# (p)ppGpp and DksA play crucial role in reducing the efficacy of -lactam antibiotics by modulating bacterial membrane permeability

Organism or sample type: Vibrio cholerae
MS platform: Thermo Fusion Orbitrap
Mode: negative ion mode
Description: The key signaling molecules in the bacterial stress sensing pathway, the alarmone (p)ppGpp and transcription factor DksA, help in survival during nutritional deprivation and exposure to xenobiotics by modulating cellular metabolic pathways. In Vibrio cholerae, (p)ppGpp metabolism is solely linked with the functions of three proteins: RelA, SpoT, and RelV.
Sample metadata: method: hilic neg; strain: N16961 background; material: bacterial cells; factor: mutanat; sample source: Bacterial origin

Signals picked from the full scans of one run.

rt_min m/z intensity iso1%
3.12 103.0399 3.2e4 -
3.12 141.9237 2.6e4 -
3.12 163.0611 2.4e4 -
3.12 120.0382 2.3e4 -
3.12 272.1618 1.7e4 -
3.12 139.9754 8.1e3 -
3.12 143.0348 5.1e3 -
3.15 176.0563 4.2e4 -
3.15 250.9733 3.3e4 -
3.15 129.0192 3.3e4 -
3.15 288.1564 3.3e4 -
3.15 343.1988 3.1e4 -
3.15 147.0298 2.5e4 -
3.15 191.0560 2.5e4 -
3.15 318.1669 2.5e4 -
3.15 171.0661 2.3e4 -
3.15 243.1241 2.2e4 -
3.15 444.2465 2.0e4 -
3.15 98.9667 1.7e4 -
3.15 234.9993 1.5e4 -
3.15 277.9922 1.3e4 -
3.15 252.9703 1.3e4 -
3.15 262.0182 1.2e4 -
3.15 255.0889 1.1e4 -
3.15 156.0665 9.8e3 -
3.15 400.8356 9.7e3 -
3.15 324.9058 8.5e3 -
3.15 398.8384 6.9e3 -
3.15 124.0014 5.7e3 -
3.18 135.0305 4.8e4 -
3.18 199.1704 4.7e4 -
3.18 200.0564 3.0e4 -
3.18 201.1245 3.0e4 -
3.18 147.0489 3.0e4 -
3.18 136.8916 2.6e4 -
3.18 219.9787 2.6e4 -
3.18 187.1087 1.8e4 -
3.18 103.0035 1.6e4 -
3.18 467.2442 1.5e4 -
3.18 168.9810 1.4e4 -
